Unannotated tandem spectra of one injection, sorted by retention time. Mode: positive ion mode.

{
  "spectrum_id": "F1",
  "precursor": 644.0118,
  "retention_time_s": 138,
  "msms": {"154.0535": 10, "181.1099": 11, "273.9466": 11, "282.1020": 11, "290.0046": 6, "299.0371": 7, "315.0942": 7, "315.1278": 9, "319.0035": 7, "320.1373": 8, "335.1149": 8, "340.0132": 7, "342.9193": 6, "371.0547": 7, "397.8881": 12, "406.8652": 6, "413.9029": 6, "416.8293": 6, "418.8564": 6, "431.7721": 6, "468.9795": 7, "483.2024": 7, "553.1321": 7, "557.8275": 7, "602.0252": 7, "603.0338": 10, "609.3092": 6, "644.0110": 100}
}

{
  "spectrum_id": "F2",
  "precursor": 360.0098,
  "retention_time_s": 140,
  "msms": {"84.0793": 7, "105.0337": 18, "106.0501": 10, "118.9581": 5, "149.0588": 13, "162.8347": 5, "162.8861": 5, "163.0735": 100, "163.9986": 6, "164.0761": 14, "182.0797": 7, "259.0677": 7, "261.1346": 6, "273.0115": 6, "294.8159": 7, "298.1175": 6, "301.8926": 5, "308.9135": 6, "308.9544": 5, "341.0414": 6, "348.9803": 7, "358.3877": 10}
}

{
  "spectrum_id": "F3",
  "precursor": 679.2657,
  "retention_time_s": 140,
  "msms": {"87.0420": 2, "304.9011": 3, "337.0643": 4, "337.1042": 47, "338.1054": 10, "339.1003": 2, "339.1253": 3, "342.9477": 2, "351.2232": 3, "364.1275": 3, "364.8506": 2, "365.1336": 100, "366.1391": 23, "367.1529": 4, "367.1808": 4, "381.1049": 2, "384.8279": 2, "394.9635": 2, "403.8887": 4, "451.1625": 3, "485.4299": 4, "493.1059": 3, "500.8778": 3, "516.0275": 3, "547.9933": 2, "550.9880": 2, "553.5425": 2, "568.1941": 3}
}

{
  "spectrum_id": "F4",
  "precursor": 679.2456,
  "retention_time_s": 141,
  "msms": {"243.0920": 3, "266.0663": 4, "312.9449": 4, "331.2201": 3, "337.0613": 5, "337.1058": 46, "338.1025": 5, "346.0172": 4, "365.0419": 5, "365.0743": 5, "365.1362": 100, "366.1374": 21, "367.1495": 6, "376.0625": 4, "378.9903": 4, "395.9806": 3, "406.2240": 5, "416.8110": 4, "460.4634": 3, "469.0042": 3, "471.1187": 4, "483.1506": 3, "490.4495": 6, "492.0598": 5, "502.0128": 3, "554.5583": 3, "606.5451": 4, "640.2512": 4}
}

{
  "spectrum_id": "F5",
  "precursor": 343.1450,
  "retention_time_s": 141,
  "msms": {"105.0350": 22, "127.0705": 4, "163.0508": 4, "163.0765": 100, "164.0787": 21, "177.0087": 4, "189.0060": 4, "207.0001": 4, "214.9093": 4, "238.0833": 4, "240.0805": 4, "281.0924": 6, "301.0217": 4, "304.1269": 5, "320.0116": 5, "341.1323": 6, "341.1770": 3}
}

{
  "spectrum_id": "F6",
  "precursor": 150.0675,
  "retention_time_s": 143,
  "msms": {"88.0107": 28, "90.9024": 20, "105.0334": 100, "106.0335": 13, "119.0141": 21, "126.0317": 21, "126.9725": 12, "128.0056": 12, "129.0215": 21, "132.0036": 22, "138.0301": 26}
}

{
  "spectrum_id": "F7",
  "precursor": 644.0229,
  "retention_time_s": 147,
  "msms": {"149.0614": 84, "173.9575": 82, "224.9765": 49, "247.0387": 44, "285.0659": 56, "286.1091": 49, "291.0915": 69, "296.8110": 71, "301.1199": 44, "315.1258": 47, "334.0958": 53, "340.9917": 49, "367.0363": 53, "384.9304": 73, "389.1262": 80, "446.1511": 73, "481.0760": 58, "532.0293": 53, "553.0379": 47, "569.5286": 47, "589.8250": 56, "590.5931": 56, "602.0237": 56, "608.3104": 67, "609.1725": 73, "622.0266": 100, "641.0099": 49, "641.2953": 69}
}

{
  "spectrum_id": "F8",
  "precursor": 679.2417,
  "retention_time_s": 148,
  "msms": {"130.0612": 4, "149.0591": 4, "186.0712": 4, "210.8776": 4, "247.0337": 4, "336.7857": 4, "337.1037": 60, "338.1037": 18, "339.0981": 4, "344.8899": 4, "353.2035": 6, "365.0496": 5, "365.1353": 100, "366.1463": 21, "367.1436": 6, "397.1964": 4, "469.3609": 4, "469.9527": 4, "483.9656": 4, "499.0361": 5, "500.4716": 5, "513.4523": 4, "524.8778": 4, "526.0258": 6, "577.4371": 5, "587.8801": 4, "590.9960": 4, "633.7689": 4}
}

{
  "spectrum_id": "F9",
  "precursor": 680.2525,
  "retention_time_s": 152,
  "msms": {"144.0272": 4, "145.0989": 3, "223.0054": 5, "238.9688": 3, "250.3115": 3, "285.0626": 3, "337.1053": 55, "338.1081": 28, "339.1092": 4, "348.9720": 3, "365.0911": 8, "365.1367": 100, "365.3510": 4, "366.1344": 24, "366.2126": 3, "367.1058": 3, "379.9932": 3, "399.8590": 3, "420.0446": 4, "452.9970": 4, "460.8816": 5, "477.1072": 3, "477.1677": 4, "514.6732": 4, "541.6796": 4, "559.1522": 4, "593.9640": 3, "604.8666": 4}
}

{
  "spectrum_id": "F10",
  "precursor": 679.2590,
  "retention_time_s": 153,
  "msms": {"91.0370": 4, "160.9917": 5, "214.1635": 5, "228.1380": 4, "261.9293": 5, "278.0221": 5, "332.1359": 5, "337.1064": 71, "338.1054": 5, "339.1161": 9, "346.8890": 4, "364.1692": 5, "365.1376": 100, "366.0937": 6, "366.1411": 36, "367.1347": 6, "368.1525": 5, "374.1169": 5, "406.1746": 7, "463.0867": 4, "466.5486": 5, "471.1011": 4, "494.8529": 4, "548.9980": 4, "550.6381": 6, "621.6714": 4, "622.8052": 5, "676.3403": 10}
}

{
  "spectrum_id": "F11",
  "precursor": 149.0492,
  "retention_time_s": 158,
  "msms": {"105.0326": 100, "106.0373": 8, "121.0573": 8, "122.0211": 9, "128.0146": 9, "131.9303": 11, "134.0589": 7}
}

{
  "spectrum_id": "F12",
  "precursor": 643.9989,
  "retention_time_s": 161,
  "msms": {"81.0344": 62, "98.0641": 54, "149.0578": 80, "194.9698": 72, "197.0137": 72, "214.9727": 97, "223.9664": 100, "245.1053": 77, "278.8527": 67, "283.0046": 59, "285.0669": 56, "323.0312": 74, "331.3614": 87, "337.1173": 62, "352.8958": 67, "365.1255": 97, "376.9990": 95, "448.8687": 54, "453.1505": 64, "494.0230": 92, "526.2465": 62, "546.5533": 64, "579.6588": 82, "584.8719": 77, "611.3156": 56, "622.1484": 54, "624.0023": 74, "641.5125": 54}
}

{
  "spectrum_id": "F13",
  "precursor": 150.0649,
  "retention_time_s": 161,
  "msms": {"77.0376": 21, "105.0115": 9, "105.0347": 75, "106.0340": 29, "133.0995": 11, "150.0626": 100}
}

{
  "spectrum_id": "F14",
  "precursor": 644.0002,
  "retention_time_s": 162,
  "msms": {"149.0593": 21, "179.0085": 8, "300.0533": 7, "322.9507": 6, "331.9588": 6, "342.8233": 6, "343.0551": 7, "361.8466": 7, "370.8855": 6, "383.9036": 9, "392.3364": 10, "420.0629": 7, "455.9647": 6, "476.0569": 6, "482.0426": 6, "482.9698": 7, "515.9536": 12, "518.0075": 7, "520.1877": 8, "521.9924": 7, "524.8696": 6, "541.9117": 8, "549.7034": 9, "561.7028": 10, "585.4604": 7, "600.5383": 7, "630.8932": 7, "644.0083": 100}
}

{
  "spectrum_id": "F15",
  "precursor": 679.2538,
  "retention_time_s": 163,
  "msms": {"146.1152": 3, "189.0161": 2, "221.1208": 2, "234.0690": 2, "310.9587": 4, "327.0454": 4, "337.1038": 53, "338.1058": 8, "339.8358": 4, "341.2027": 3, "358.0516": 4, "365.0678": 3, "365.1352": 100, "366.1336": 20, "367.1422": 9, "367.9279": 3, "373.0673": 2, "395.1128": 3, "415.0603": 4, "467.0658": 3, "467.4364": 2, "493.6566": 2, "518.9266": 4, "525.0186": 3, "548.9495": 2, "596.2591": 3, "602.6254": 4, "622.0287": 3}
}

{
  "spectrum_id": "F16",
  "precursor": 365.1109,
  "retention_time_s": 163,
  "msms": {"105.0421": 57, "159.0076": 55, "163.0741": 64, "169.0936": 45, "177.1075": 39, "183.0403": 45, "199.0827": 45, "200.1172": 57, "226.0518": 61, "227.0574": 48, "229.0939": 36, "235.0452": 50, "237.0632": 41, "241.2178": 48, "244.1019": 75, "246.0840": 100, "254.9950": 50, "261.0286": 59, "261.1274": 39, "263.0079": 41, "305.0387": 36, "307.7044": 50, "314.0917": 50, "322.2595": 73, "359.2416": 66, "362.1092": 41, "363.1750": 48}
}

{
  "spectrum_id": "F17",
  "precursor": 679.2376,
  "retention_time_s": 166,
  "msms": {"193.1545": 4, "198.0834": 4, "226.9443": 4, "227.9563": 4, "243.0933": 3, "273.0132": 4, "279.0079": 4, "328.8594": 6, "337.1046": 50, "338.1063": 12, "338.3871": 4, "346.0255": 4, "353.9017": 4, "365.1362": 100, "366.1422": 22, "379.0466": 4, "382.9001": 3, "438.3973": 3, "491.9132": 3, "509.3315": 4, "536.5472": 3, "537.4752": 3, "545.0551": 3, "568.5015": 4, "582.8960": 3, "622.0331": 4, "629.7450": 4, "638.8801": 4}
}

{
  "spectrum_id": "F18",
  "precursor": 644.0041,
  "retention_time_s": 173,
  "msms": {"149.0591": 17, "259.0770": 8, "266.8839": 10, "299.1447": 8, "302.9116": 6, "327.1255": 6, "330.0531": 7, "346.0722": 11, "351.0552": 7, "373.0699": 8, "392.1018": 8, "426.3611": 8, "436.4550": 10, "452.0472": 11, "454.8855": 9, "455.5323": 12, "456.8849": 6, "500.8175": 9, "500.9984": 9, "511.1951": 8, "558.9724": 8, "588.8458": 7, "589.8623": 8, "595.4595": 8, "601.8412": 9, "640.7457": 8, "641.0035": 8, "644.0085": 100}
}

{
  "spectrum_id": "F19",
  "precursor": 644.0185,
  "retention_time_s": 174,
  "msms": {"133.0486": 8, "149.0597": 21, "193.1298": 9, "248.1324": 8, "268.0070": 8, "285.0608": 9, "310.0992": 10, "332.1396": 8, "345.7094": 16, "360.0952": 11, "371.2887": 7, "384.9680": 6, "395.9300": 6, "399.8751": 9, "419.8997": 10, "421.9443": 13, "434.0716": 9, "526.2187": 11, "542.4030": 9, "570.2253": 10, "570.4968": 10, "602.0170": 10, "607.2953": 6, "615.6375": 7, "623.0161": 22, "630.1791": 9, "640.9916": 21, "644.0127": 100}
}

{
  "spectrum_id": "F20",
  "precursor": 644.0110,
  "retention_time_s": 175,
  "msms": {"138.0257": 5, "149.0588": 12, "289.9477": 7, "300.9410": 5, "334.1012": 5, "337.0984": 6, "338.1193": 4, "345.0086": 5, "369.1120": 5, "441.6902": 4, "449.0606": 4, "455.4519": 7, "461.9708": 6, "463.5272": 5, "465.6958": 5, "474.8208": 5, "479.9354": 4, "489.2291": 5, "512.1843": 6, "522.8882": 7, "537.4118": 6, "544.9824": 8, "549.0767": 5, "583.5894": 7, "602.0252": 6, "625.3246": 5, "641.0043": 4, "644.0088": 100}
}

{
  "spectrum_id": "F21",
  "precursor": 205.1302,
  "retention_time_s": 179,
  "msms": {"105.0333": 15, "119.9932": 9, "144.9901": 5, "165.1131": 11, "168.9828": 7, "178.1163": 19, "180.0148": 7, "181.0134": 5, "190.0344": 9, "195.9549": 9, "205.1332": 100}
}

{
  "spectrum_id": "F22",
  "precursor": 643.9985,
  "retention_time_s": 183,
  "msms": {"132.9859": 57, "149.0584": 29, "169.9943": 36, "191.0890": 61, "215.1353": 30, "231.0202": 34, "241.1332": 43, "260.0341": 44, "274.0829": 31, "298.9395": 39, "315.1243": 61, "362.8716": 34, "384.8405": 36, "409.0346": 51, "413.1384": 43, "424.0821": 31, "500.0054": 61, "502.5115": 34, "507.1188": 39, "508.5305": 53, "519.0438": 37, "522.2833": 34, "561.9904": 41, "585.9553": 37, "596.5125": 36, "601.8493": 33, "622.1050": 33, "641.0074": 100}
}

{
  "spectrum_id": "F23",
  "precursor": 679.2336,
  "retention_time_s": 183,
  "msms": {"120.0822": 2, "160.9926": 2, "185.0513": 3, "227.9311": 4, "337.1011": 37, "338.1069": 8, "339.1462": 3, "345.0647": 3, "365.0422": 3, "365.1344": 100, "365.7522": 2, "366.1387": 17, "367.0982": 3, "367.1436": 8, "367.8896": 3, "447.3543": 3, "463.6914": 3, "468.9147": 2, "485.5185": 2, "487.0905": 4, "500.7680": 2, "525.9355": 3, "526.0558": 3, "553.4637": 2, "586.7177": 3, "587.0108": 3, "622.0258": 4, "665.1533": 2}
}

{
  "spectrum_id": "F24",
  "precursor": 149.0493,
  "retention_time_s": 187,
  "msms": {"97.0120": 7, "105.0335": 100, "132.0005": 9}
}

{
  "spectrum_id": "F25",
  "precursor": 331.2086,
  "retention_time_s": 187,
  "msms": {"105.0338": 7, "148.9559": 1, "149.0164": 1, "149.0593": 100, "149.1160": 1, "150.0642": 11, "155.0863": 2, "172.0698": 2, "175.0011": 1, "177.0148": 2, "215.0248": 2, "237.0636": 2, "240.0882": 1, "252.9521": 1, "253.0013": 1, "260.1394": 2, "277.9701": 1, "284.1106": 1, "289.1198": 2, "291.1147": 1, "296.8851": 2, "306.8941": 1, "315.1283": 1, "319.0870": 2, "329.1172": 2, "329.1873": 2, "329.2159": 3, "331.2071": 44}
}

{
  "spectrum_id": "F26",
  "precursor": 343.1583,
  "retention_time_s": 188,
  "msms": {"105.0339": 51, "116.0214": 5, "145.0977": 5, "146.0173": 5, "153.0497": 7, "160.9366": 7, "163.0737": 100, "165.0856": 7, "187.8997": 6, "193.1619": 5, "223.1082": 7, "265.0789": 7, "281.0817": 6, "282.1276": 6, "302.0720": 5, "323.1499": 6, "331.2142": 6, "333.1051": 9, "341.2133": 7}
}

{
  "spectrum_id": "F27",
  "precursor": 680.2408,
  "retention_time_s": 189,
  "msms": {"118.1587": 5, "213.1524": 7, "216.0176": 4, "225.9761": 4, "245.1351": 5, "306.3113": 4, "337.1063": 59, "338.1193": 3, "338.2218": 4, "343.1072": 4, "365.1349": 100, "366.1366": 21, "367.1782": 4, "382.9894": 4, "395.2204": 3, "406.1483": 4, "412.7995": 3, "433.9482": 5, "503.5963": 4, "532.8738": 3, "545.6273": 3, "608.0187": 3, "614.7823": 4, "627.1115": 4, "633.5754": 4, "656.1011": 4, "668.2756": 4, "677.1516": 4}
}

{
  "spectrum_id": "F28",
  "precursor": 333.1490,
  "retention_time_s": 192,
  "msms": {"105.0331": 6, "106.0359": 2, "113.8686": 2, "124.0937": 2, "149.0107": 2, "149.0597": 100, "150.0621": 11, "151.0614": 1, "152.0666": 2, "162.0775": 2, "172.1094": 2, "191.0874": 1, "198.0891": 2, "211.0844": 2, "218.0760": 2, "219.0789": 2, "227.1187": 2, "227.9912": 2, "240.1030": 2, "241.0247": 2, "255.1138": 2, "256.1171": 1, "283.1059": 2, "301.1199": 6, "301.9634": 2, "307.0732": 2, "317.9938": 2, "331.2097": 20}
}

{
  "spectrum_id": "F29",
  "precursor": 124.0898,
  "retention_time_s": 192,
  "msms": {"80.0575": 10, "124.0864": 100}
}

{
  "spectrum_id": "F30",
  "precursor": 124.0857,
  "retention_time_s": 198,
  "msms": {"123.0538": 7, "123.0806": 15, "124.0419": 16, "124.0859": 100}
}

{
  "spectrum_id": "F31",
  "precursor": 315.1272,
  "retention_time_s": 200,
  "msms": {"105.0330": 11, "106.0356": 1, "148.9503": 1, "149.0590": 100, "150.0648": 11, "187.0361": 1, "231.1222": 1, "239.0295": 1, "252.0645": 1, "286.9283": 1}
}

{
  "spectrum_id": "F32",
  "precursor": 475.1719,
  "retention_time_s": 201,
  "msms": {"117.0943": 7, "123.0544": 7, "145.0956": 7, "172.0804": 7, "182.0817": 7, "211.0902": 8, "211.1238": 12, "212.1035": 8, "213.9845": 8, "226.1037": 9, "240.1214": 13, "271.1454": 27, "272.1083": 7, "299.1416": 100, "300.1428": 23, "335.9763": 11, "373.3460": 8, "391.0714": 8, "394.7600": 9, "401.1914": 7, "404.2523": 7, "407.0562": 7, "441.2964": 7, "455.0456": 9, "459.1654": 7, "466.2422": 8, "473.2123": 7, "475.1747": 43}
}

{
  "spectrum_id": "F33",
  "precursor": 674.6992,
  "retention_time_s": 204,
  "msms": {"120.0836": 10, "136.0759": 8, "149.0608": 9, "159.0969": 14, "171.0809": 11, "177.0550": 9, "189.9804": 8, "215.0238": 10, "226.1343": 9, "308.1268": 8, "337.1022": 39, "358.0078": 16, "365.1364": 100, "366.1356": 13, "375.9846": 9, "381.0983": 9, "384.9691": 9, "392.1426": 9, "400.0748": 12, "433.2321": 9, "435.0526": 10, "457.0382": 9, "540.7449": 8, "552.0052": 10, "623.0464": 8, "627.5066": 9, "634.6576": 10, "670.4950": 11}
}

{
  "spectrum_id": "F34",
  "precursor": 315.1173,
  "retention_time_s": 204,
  "msms": {"95.0533": 1, "105.0333": 13, "139.0774": 1, "149.0593": 100, "150.0298": 1, "150.0639": 13, "230.9577": 1, "242.1322": 1, "253.1471": 1, "260.8041": 1, "277.1127": 1}
}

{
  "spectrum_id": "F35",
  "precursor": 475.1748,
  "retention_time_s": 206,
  "msms": {"86.0980": 8, "169.1090": 6, "176.9988": 5, "185.1045": 5, "197.1048": 6, "211.1245": 11, "225.1030": 10, "226.1078": 9, "228.0550": 5, "229.1373": 6, "239.1182": 22, "240.1196": 12, "261.0653": 9, "268.9332": 6, "299.1357": 100, "300.1450": 20, "312.2609": 9, "316.0894": 6, "361.0517": 6, "365.1222": 7, "367.3316": 8, "407.9507": 8, "420.0371": 7, "420.9866": 7, "440.7997": 6, "461.0168": 7, "473.1327": 6, "475.1700": 36}
}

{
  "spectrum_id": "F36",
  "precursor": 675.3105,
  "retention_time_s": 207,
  "msms": {"96.0882": 10, "116.0623": 12, "120.0758": 8, "157.1298": 8, "159.0938": 10, "215.0293": 8, "247.1198": 8, "302.9266": 9, "311.1625": 11, "323.2045": 9, "335.1059": 8, "337.1035": 35, "365.1355": 100, "366.1426": 13, "368.3480": 10, "390.9891": 9, "409.0605": 9, "480.9807": 10, "486.9374": 8, "537.0437": 11, "540.8892": 8, "593.1483": 11, "618.9750": 10, "643.1025": 8, "669.9060": 13, "671.2093": 10, "672.7635": 12, "675.3188": 20}
}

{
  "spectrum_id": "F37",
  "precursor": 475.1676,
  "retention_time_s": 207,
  "msms": {"149.0214": 6, "170.9883": 7, "174.0933": 6, "177.0238": 7, "183.0034": 8, "206.0702": 10, "210.9081": 7, "211.0774": 8, "232.1327": 7, "239.1234": 15, "240.1381": 7, "242.8747": 8, "255.1363": 7, "257.1367": 7, "285.1201": 7, "296.8991": 10, "299.0670": 7, "299.1388": 100, "300.1409": 26, "317.1874": 6, "354.9792": 6, "381.1613": 9, "453.4932": 8, "457.1786": 9, "467.0244": 7, "468.5005": 6, "472.5473": 7, "475.1727": 85}
}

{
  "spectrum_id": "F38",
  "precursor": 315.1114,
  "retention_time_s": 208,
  "msms": {"77.0285": 2, "98.9511": 1, "99.0880": 1, "105.0336": 13, "149.0190": 2, "149.0596": 100, "149.1205": 1, "150.0171": 1, "150.0607": 12, "151.0637": 3, "152.0667": 2, "167.0793": 2, "175.0183": 1, "188.0393": 1, "198.0742": 1, "214.1186": 1, "249.0740": 1, "250.9474": 2, "293.0099": 2, "297.0899": 2, "298.1261": 1}
}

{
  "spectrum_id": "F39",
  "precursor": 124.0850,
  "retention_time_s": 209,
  "msms": {"116.9694": 5, "124.0857": 100}
}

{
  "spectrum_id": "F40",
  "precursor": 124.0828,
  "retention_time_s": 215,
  "msms": {"83.0629": 6, "84.9621": 7, "110.0124": 4, "124.0859": 100}
}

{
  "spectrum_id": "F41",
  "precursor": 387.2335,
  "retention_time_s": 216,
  "msms": {"135.1038": 8, "149.0594": 15, "167.0484": 8, "173.0088": 9, "179.0293": 10, "199.0461": 12, "201.0433": 8, "215.0213": 5, "215.0581": 9, "219.9824": 5, "229.9211": 5, "231.0693": 7, "251.1764": 8, "268.0838": 10, "270.9632": 9, "275.1687": 8, "294.9933": 8, "299.1155": 11, "310.9152": 7, "316.0348": 5, "319.1718": 6, "322.9370": 6, "327.1958": 7, "331.9540": 9, "332.2153": 6, "353.2424": 7, "367.2136": 6, "387.2382": 100}
}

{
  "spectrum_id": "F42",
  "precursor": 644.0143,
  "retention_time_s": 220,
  "msms": {"91.0349": 7, "149.0614": 8, "157.0445": 9, "197.1021": 9, "201.9993": 8, "209.0392": 11, "217.0022": 8, "223.0270": 10, "227.9827": 7, "268.9220": 8, "275.0244": 7, "288.0519": 8, "299.1477": 7, "309.2762": 10, "320.0138": 8, "326.1671": 9, "373.0875": 7, "396.1582": 8, "439.0950": 8, "462.4911": 9, "477.9072": 9, "494.1934": 8, "523.1613": 8, "534.6442": 10, "553.9880": 7, "559.0264": 8, "615.1460": 11, "644.0101": 100}
}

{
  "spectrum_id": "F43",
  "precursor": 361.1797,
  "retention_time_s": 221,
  "msms": {"81.0708": 5, "105.0327": 12, "149.0600": 9, "154.9850": 5, "163.0755": 100, "164.0777": 11, "200.1322": 7, "213.0762": 7, "217.1698": 6, "234.9755": 9, "240.0812": 6, "243.9395": 6, "244.1476": 7, "255.1173": 8, "266.9552": 6, "267.0710": 8, "271.9667": 5, "285.9927": 6, "286.9426": 5, "288.9895": 8, "297.1131": 15, "315.0832": 6, "318.9549": 6, "319.1920": 5, "339.0012": 7, "339.7048": 6, "342.8864": 6, "361.1829": 19}
}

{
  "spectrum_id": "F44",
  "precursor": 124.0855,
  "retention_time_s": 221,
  "msms": {"83.0607": 6, "84.9597": 4, "92.9516": 3, "124.0867": 100}
}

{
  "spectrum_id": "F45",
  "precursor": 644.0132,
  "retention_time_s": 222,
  "msms": {"149.0557": 7, "166.0600": 8, "186.8436": 10, "240.9585": 7, "301.8612": 9, "303.1824": 6, "327.0843": 6, "329.1785": 6, "331.1508": 6, "331.2181": 7, "337.0901": 6, "373.6686": 7, "405.0383": 7, "413.1252": 6, "423.1008": 6, "435.9240": 8, "436.9786": 9, "456.1330": 7, "501.3322": 8, "510.1727": 8, "520.9748": 8, "556.9181": 6, "561.0741": 8, "602.0062": 10, "606.9923": 7, "633.6973": 7, "641.7069": 8, "644.0117": 100}
}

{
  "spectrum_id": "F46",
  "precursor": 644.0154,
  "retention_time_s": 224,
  "msms": {"84.0787": 9, "155.9288": 9, "160.9992": 9, "223.1587": 8, "235.1160": 9, "247.1317": 8, "315.1292": 7, "325.0341": 14, "329.1621": 11, "337.1095": 22, "365.9452": 9, "365.9842": 8, "385.3520": 11, "404.0005": 12, "435.9667": 10, "449.0052": 13, "490.3617": 11, "528.2048": 8, "533.5106": 8, "540.2252": 9, "553.4688": 9, "553.7627": 11, "561.0288": 9, "578.1160": 9, "588.9372": 11, "598.3230": 8, "640.9995": 10, "644.0169": 100}
}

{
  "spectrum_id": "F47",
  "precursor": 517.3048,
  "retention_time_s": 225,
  "msms": {"126.0226": 42, "128.0158": 8, "131.0824": 9, "159.1141": 15, "170.1075": 6, "171.1092": 7, "177.1429": 6, "193.0998": 9, "194.1080": 9, "213.1589": 10, "220.1228": 6, "227.1387": 11, "239.1888": 11, "241.1630": 9, "256.1786": 7, "290.9402": 7, "313.0631": 7, "337.2499": 25, "338.2596": 7, "345.2313": 7, "383.9620": 7, "448.9897": 9, "462.2687": 100, "463.2746": 23, "465.2626": 7, "480.2322": 7, "480.2797": 32, "514.2873": 9}
}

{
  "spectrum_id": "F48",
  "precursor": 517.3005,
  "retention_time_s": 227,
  "msms": {"105.0798": 11, "123.0076": 9, "126.0215": 19, "159.1140": 13, "199.1443": 10, "201.1563": 10, "208.0614": 9, "209.1337": 13, "227.1439": 12, "227.1799": 16, "247.9378": 7, "295.1646": 8, "295.2418": 9, "319.2446": 13, "326.2064": 8, "337.2527": 48, "338.2563": 10, "351.9541": 7, "443.1951": 9, "462.2105": 22, "462.2659": 100, "463.2647": 16, "464.2623": 18, "470.7726": 9, "480.2752": 26, "485.5050": 9, "498.2905": 14, "499.3024": 11}
}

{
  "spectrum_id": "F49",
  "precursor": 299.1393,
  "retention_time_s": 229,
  "msms": {"91.0581": 7, "110.1044": 9, "125.0269": 8, "138.0868": 11, "169.0856": 9, "170.0954": 7, "178.9674": 6, "183.1133": 7, "186.9891": 6, "191.0702": 9, "196.0968": 12, "205.1219": 7, "211.0965": 6, "211.1169": 11, "215.0305": 8, "218.0391": 9, "225.1037": 9, "240.1326": 17, "242.1387": 9, "252.1595": 7, "255.9851": 14, "257.2467": 9, "269.0341": 9, "271.1332": 8, "273.0088": 11, "287.1023": 6, "294.9622": 9, "299.1363": 100}
}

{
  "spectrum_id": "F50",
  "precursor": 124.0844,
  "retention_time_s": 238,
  "msms": {"84.9618": 6, "97.0643": 10, "109.0228": 7, "124.0866": 100}
}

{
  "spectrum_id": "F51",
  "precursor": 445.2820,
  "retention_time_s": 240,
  "msms": {"84.0810": 6, "175.1359": 11, "177.0278": 8, "197.0108": 7, "205.0154": 7, "223.0953": 6, "226.9374": 8, "233.2110": 10, "241.0543": 7, "269.0913": 9, "272.9072": 6, "285.0902": 7, "296.9613": 5, "311.1364": 8, "313.9488": 7, "328.3550": 9, "330.1606": 7, "342.0814": 6, "358.2325": 6, "381.1208": 7, "385.0815": 6, "389.1109": 6, "395.8920": 6, "407.0169": 6, "407.0568": 5, "412.1058": 9, "421.2171": 8, "445.2758": 100}
}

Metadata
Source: Homo sapiens
Instrument: impact
Study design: Fecal metabolomics of healthy rural infants sampled repeatedly over a series of study visits in a legume supplementation study. The design supports comparing metabolite profiles across study days within the same infants.
Method: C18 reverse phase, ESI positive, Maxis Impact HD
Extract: ethanol-water (9:1)
Time: day 12
Clinical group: healthy
Material: feces
Project: Malawi Legume Study
Repository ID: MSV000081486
